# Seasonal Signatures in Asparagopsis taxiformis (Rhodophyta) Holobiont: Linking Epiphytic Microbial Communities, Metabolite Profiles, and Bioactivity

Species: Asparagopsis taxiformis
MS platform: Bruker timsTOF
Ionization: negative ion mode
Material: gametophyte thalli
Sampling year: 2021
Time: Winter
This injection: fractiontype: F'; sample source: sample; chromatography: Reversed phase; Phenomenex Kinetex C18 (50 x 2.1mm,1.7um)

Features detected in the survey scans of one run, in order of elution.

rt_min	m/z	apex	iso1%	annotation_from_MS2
5.06	181.135	3.8e3	-
5.08	439.864	5.2e3	-
5.10	182.825	7.3e3	-
5.10	421.853	5.8e3	-
5.10	180.827	4.0e3	-
5.10	419.855	3.5e3	-
5.10	423.851	3.3e3	-
5.12	184.823	4.2e3	-
5.26	370.675	5.3e4	4
5.26	376.669	1.3e4	-
5.28	160.843	6.2e4	-
5.30	158.845	3.3e4	-
5.32	372.673	7.4e4	4
5.32	333.146	6.0e3	-
5.32	315.135	4.4e3	-
5.34	162.841	3.1e4	-
5.34	239.078	1.7e4	18
5.34	368.677	1.3e4	-
5.36	448.644	2.4e4	-
5.36	450.642	1.7e4	-
5.36	446.647	1.4e4	-
5.38	452.640	6.7e3	-
5.42	418.200	7.3e4	27
5.42	440.182	6.9e3	23
5.42	500.124	3.7e3	-
5.44	498.126	4.8e3	-
5.48	293.176	1.0e5	20	C17H25O4-
5.48	236.106	3.6e4	17
5.48	221.155	2.2e4	13
5.48	157.123	1.3e4	-
5.48	220.147	5.7e3	-
5.48	355.151	4.1e3	-
5.50	315.158	6.5e3	-
5.53	494.592	4.1e4	-
5.53	498.588	3.6e3	-
5.55	492.594	3.7e4	-
5.55	496.590	2.0e4	-
5.55	490.596	1.9e4	-
5.55	488.598	4.5e3	-
5.55	309.171	3.4e3	-
5.58	452.663	4.1e3	-
5.58	450.665	3.4e3	-
5.67	418.678	4.9e3	-
5.67	416.680	4.0e3	-
5.69	400.668	2.4e4	-
5.69	398.670	1.6e4	-
5.69	402.666	1.5e4	-
5.69	172.843	4.7e3	-
5.69	396.672	4.6e3	-
5.69	404.664	4.3e3	-
5.69	420.676	3.9e3	-
5.69	498.605	3.6e3	-
5.73	530.574	8.4e3	-
5.73	195.139	3.4e3	-
5.75	532.572	7.4e3	-
5.75	528.575	4.3e3	-
5.75	489.053	4.1e3	-
5.75	534.570	3.3e3	-
5.77	540.580	5.6e4	6
5.77	538.582	3.6e4	6
5.77	544.577	8.9e3	-
5.77	536.584	8.5e3	-
5.81	468.658	3.8e3	-
5.83	219.139	2.7e4	19
5.83	448.825	9.5e3	-
5.83	446.828	8.6e3	-
5.83	431.047	7.5e3	-
5.83	444.829	3.4e3	-
5.83	450.823	3.3e3	-
5.95	494.814	3.0e4	11
5.95	492.815	1.6e4	12
6.02	335.223	6.5e3	28
6.04	565.693	1.5e4	18
6.04	563.695	9.6e3	-
6.04	448.843	5.0e3	-
6.04	450.840	4.3e3	-
6.06	195.139	1.6e4	16
6.06	171.139	1.3e4	-
6.06	239.129	5.7e3	-
6.06	344.917	4.8e3	-
6.06	100.986	3.3e3	-
6.10	312.915	5.3e3	-
6.12	209.155	3.3e3	-
6.14	440.861	4.8e3	-
6.15	494.830	7.0e3	-
6.15	572.503	4.6e3	-
6.15	276.800	4.2e3	-
6.15	574.502	4.1e3	-
6.15	570.505	4.1e3	-
6.17	496.829	1.5e4	16
6.19	122.968	8.0e3	-
6.19	519.926	7.1e3	-
6.19	521.925	4.1e3	-
6.19	517.928	3.4e3	-
6.23	206.156	6.2e3	-
6.23	460.672	3.7e3	-
6.26	324.909	2.1e4	11
6.26	277.145	3.8e3	-
6.29	326.907	4.2e4	10
6.29	235.122	2.4e4	14
6.29	221.155	1.3e4	-
6.29	292.192	7.7e3	-
6.29	352.214	3.8e3	-
6.33	277.181	2.4e4	22
6.33	228.932	1.4e4	-
6.35	400.868	9.0e3	-
6.35	223.029	3.8e3	-
6.36	294.904	1.0e4	-
6.36	521.942	4.0e3	-
6.36	140.978	3.7e3	-
6.38	188.940	2.4e4	-
6.38	778.407	5.7e3	-
6.38	776.409	5.2e3	-
6.38	780.406	3.6e3	-
6.38	774.411	3.4e3	-
6.43	334.897	1.1e4	-
6.45	206.950	9.5e3	-
6.45	354.901	3.4e3	-
6.47	223.134	4.4e4	14	C13H19O3-
6.49	579.655	1.7e4	15
6.49	577.656	1.0e4	-
6.49	674.517	5.4e3	-
6.49	672.519	4.9e3	-
6.49	676.515	4.2e3	-
6.49	583.651	3.3e3	-
6.49	477.955	3.3e3	-
6.51	277.184	8.7e3	17
6.53	457.947	1.8e4	18
6.55	455.949	9.6e3	18
6.55	533.888	6.2e3	-
6.55	535.886	3.6e3	-
6.59	185.191	1.6e4	16
6.61	183.176	1.2e4	-
6.61	257.176	9.8e3	-
6.61	203.202	4.8e3	-
6.64	445.187	5.7e4	28
6.64	475.958	6.6e3	-
6.64	431.171	5.2e3	-
6.64	115.040	4.2e3	-
6.66	328.922	3.3e4	10
6.66	265.108	1.5e4	16
6.66	771.338	1.1e4	50
6.66	145.051	8.4e3	-
6.66	425.158	8.4e3	-
6.66	456.694	7.0e3	-
6.66	297.154	5.4e3	-
6.66	371.072	5.3e3	-
6.66	454.695	5.0e3	-
6.66	458.691	4.8e3	-
6.66	385.165	4.2e3	-
6.68	326.924	1.7e4	11
6.68	265.148	1.5e4	-
6.68	535.903	3.9e3	-
6.68	513.078	3.7e3	-
6.75	291.200	7.9e3	-
6.83	211.134	5.4e4	14	C12H19O3-
6.83	167.144	1.5e4	-
6.83	154.064	9.4e3	-
6.83	229.217	5.7e3	-
6.83	301.202	5.0e3	-
6.85	323.150	6.2e3	-
6.87	526.736	5.3e3	-
6.87	594.964	5.2e3	-
6.87	528.734	3.3e3	-
6.90	311.169	2.0e4	22
6.92	433.259	5.5e3	36
6.94	268.947	9.9e3	-
6.96	309.174	8.1e3	-
6.96	273.244	3.6e3	-
7.00	556.021	1.0e4	25
7.00	554.022	4.8e3	-
7.02	305.216	5.0e3	-
7.02	274.182	3.8e3	-
7.05	199.171	1.5e5	13
7.09	353.201	4.5e3	-
7.13	213.223	1.0e4	-
7.13	211.207	4.1e3	-
7.13	285.207	3.7e3	-
7.15	325.185	2.3e4	23
7.15	445.223	7.4e3	31
7.15	558.035	5.5e3	-
7.21	235.134	4.9e4	16
7.21	293.179	9.9e3	-
7.23	487.234	7.3e3	36
7.23	469.224	5.4e3	-
7.27	343.192	3.8e4	22
7.41	339.200	1.6e4	22
7.43	225.186	8.3e3	-
7.43	204.913	3.4e3	-
7.46	544.730	7.2e3	-
7.46	546.727	6.8e3	-
7.46	653.301	4.4e3	-
7.50	337.206	4.7e3	-
7.53	213.186	7.3e3	-
7.57	284.224	2.4e4	20
7.57	345.208	4.7e3	-
7.61	299.260	4.4e3	-
7.63	473.283	1.5e4	35
7.65	445.223	3.8e4	28
7.65	481.200	7.9e3	-
7.65	505.245	4.0e3	-
7.65	527.149	3.4e3	-
7.65	525.150	3.4e3	-
7.65	427.213	3.3e3	-
7.67	297.244	6.7e3	-
7.67	429.229	5.0e3	-
7.67	313.239	4.6e3	-
7.67	357.208	4.2e3	-
7.67	241.254	4.0e3	-
7.68	458.674	3.9e3	-
7.70	315.197	6.0e3	-
7.70	460.671	5.5e3	-
7.70	462.669	3.7e3	-
7.72	507.139	4.7e3	-
7.72	321.211	3.6e3	-
7.74	281.249	1.3e4	18
7.78	299.202	7.2e4	20
7.85	447.138	4.4e3	-
7.87	233.155	7.1e4	19
7.89	433.260	9.9e3	34
7.91	239.202	1.1e4	14
7.91	339.218	1.0e4	-
7.91	295.228	5.6e3	-
7.91	249.186	5.0e3	-
7.95	344.917	5.7e3	-
7.95	342.919	3.5e3	-
7.95	419.280	3.3e3	-
7.97	255.233	5.0e4	18
7.97	497.177	4.8e3	-
8.01	301.217	4.0e3	-
8.03	227.202	2.4e5	15
8.03	533.154	9.5e3	27
8.07	627.297	2.0e4	42
8.07	567.276	8.5e3	40
8.07	613.281	4.2e3	-
8.09	429.229	6.3e3	-
8.09	548.968	3.4e3	-
8.12	250.145	1.4e4	-
8.14	504.942	8.7e3	-
8.14	506.941	8.1e3	-
8.20	269.285	2.1e4	19
8.20	341.270	6.5e3	-
8.20	453.205	4.8e3	-
8.20	287.296	4.7e3	-
8.20	313.276	4.3e3	-
8.20	267.270	3.7e3	-
8.22	489.182	7.8e3	24
8.22	487.184	5.8e3	-
8.22	666.061	4.6e3	-
8.22	451.207	4.3e3	-
8.23	297.244	1.1e4	19
8.23	431.302	6.2e3	26
8.26	329.213	9.2e3	-
8.28	205.160	3.1e5	15
8.35	312.255	1.2e4	-	C18H34NO3-
8.38	253.218	1.7e5	18
8.38	499.193	2.5e4	28
8.38	427.212	1.5e4	-
8.38	487.234	1.2e4	-
8.38	435.276	7.5e3	-
8.38	579.119	6.1e3	34
8.38	627.106	5.9e3	-
8.38	166.898	4.0e3	-
8.38	523.212	3.8e3	-
8.41	126.905	7.6e5	-
8.41	535.170	6.6e4	23
8.41	559.214	2.1e4	28
8.41	172.911	2.0e4	-
8.41	545.199	1.6e4	24
8.41	186.926	8.9e3	-
8.41	562.189	6.9e3	-
8.41	276.800	4.6e3	-
8.41	184.864	4.0e3	-
8.44	281.249	1.3e4	18
8.46	229.160	3.2e4	18
8.48	325.081	4.9e3	-
8.48	327.080	4.6e3	-
8.51	241.218	1.6e5	16
8.55	301.217	1.3e5	22
8.55	353.306	2.6e4	23
8.58	279.233	8.9e4	20
8.58	336.327	9.2e3	-
8.58	408.312	6.9e3	-
8.62	373.067	1.7e4	-
8.62	329.212	8.7e3	-
8.65	534.971	5.1e3	-
8.65	532.973	4.9e3	-
8.69	439.306	1.5e4	-	C25H43O6-
8.69	484.305	6.1e3	-
8.71	429.247	5.1e3	-
8.73	367.285	3.4e3	-
8.75	305.198	5.2e4	25
8.75	351.203	4.0e3	-
8.78	352.322	2.5e4	27
8.78	412.343	1.5e4	25
8.78	334.311	6.0e3	-
8.78	398.328	4.9e3	-
8.80	267.233	3.2e4	21
8.80	351.291	1.1e4	29
8.80	659.051	8.0e3	-
8.80	534.303	5.2e3	-
8.80	683.096	4.0e3	-
8.85	233.191	2.7e4	-
8.85	350.307	1.0e4	24
8.85	413.292	8.6e3	-
8.85	428.338	7.5e3	-
8.92	441.011	6.0e3	-
8.92	467.231	4.2e3	42
8.92	397.275	3.6e3	33
8.92	439.013	3.3e3	-
8.99	255.233	2.7e6	17
8.99	413.016	2.4e4	17
8.99	585.529	2.3e4	44
8.99	411.018	1.2e4	-
8.99	323.221	9.6e3	-
8.99	295.226	9.0e3	-
8.99	337.236	5.8e3	-
8.99	313.192	4.5e3	-
8.99	663.505	3.9e3	-
8.99	373.203	3.7e3	-
8.99	561.438	3.3e3	-
9.02	455.353	6.8e3	-
9.02	284.260	5.4e3	-
9.02	228.833	3.3e3	-
9.04	690.284	1.3e4	36
9.04	457.042	6.9e3	-
9.04	455.045	4.3e3	-
9.07	355.322	1.3e4	23
9.07	340.286	1.1e4	-
9.07	501.068	4.5e3	-
9.10	658.278	4.3e3	31
9.12	303.234	2.7e5	22
9.12	633.529	7.5e3	53
9.12	477.358	5.1e3	-
9.15	495.369	6.7e3	-
9.18	281.249	8.5e5	20
9.18	611.544	9.6e3	49
9.18	623.360	7.3e3	-
9.18	485.341	5.4e3	33
9.18	321.242	4.6e3	-
9.21	470.223	1.9e4	27
9.21	468.226	1.6e4	29
9.21	432.249	1.2e4	-
9.21	434.247	1.2e4	-
9.21	478.254	7.0e3	-
9.21	343.192	6.2e3	-
9.21	494.268	5.9e3	-
9.21	676.273	5.3e3	-
9.21	349.237	5.0e3	-
9.24	295.265	1.6e4	20
9.24	126.922	1.0e4	-
9.24	124.925	9.6e3	-
9.24	138.940	5.5e3	-
9.24	680.319	5.0e3	-
9.24	516.288	4.4e3	38
9.27	695.312	2.1e4	-
9.27	681.297	1.3e4	-
9.30	700.325	2.7e4	30
9.33	415.307	2.0e5	25
9.33	401.291	6.6e4	25
9.33	443.242	6.3e4	33
9.33	391.262	1.5e4	-
9.33	393.260	5.8e3	-
9.36	407.266	9.9e4	29
9.39	126.905	7.9e5	-
9.39	172.911	6.0e4	-
9.39	516.211	3.0e4	27
9.39	467.287	2.3e4	35
9.39	480.235	1.5e4	-
9.39	186.926	1.1e4	-
9.39	526.240	1.0e4	-
9.39	307.265	6.0e3	-
9.45	493.354	8.0e3	42
9.45	140.938	6.6e3	-
9.45	403.307	3.6e3	-
9.47	269.249	1.2e5	19
9.47	453.271	2.7e4	33
9.47	317.249	6.9e3	-
9.50	239.060	3.3e3	-
9.52	479.374	1.3e4	-
9.55	305.249	2.6e4	28
9.59	658.278	1.9e4	28
9.59	243.180	1.6e4	-
9.59	441.047	1.0e4	-
9.59	672.293	8.1e3	35
9.59	715.459	6.7e3	54
9.59	417.339	5.9e3	-
9.59	439.050	5.7e3	-
9.59	503.374	5.6e3	-
9.59	517.390	4.9e3	-
9.59	443.046	4.9e3	-
9.62	701.442	3.7e3	61
9.65	219.139	6.5e3	-
9.65	270.208	3.4e3	-
9.68	242.177	1.1e5	-	C13H24NO3-
9.68	157.124	7.1e4	10
9.68	507.370	5.2e3	48
9.68	395.317	4.2e3	-
9.68	720.294	3.3e3	-
9.74	295.265	1.2e5	21
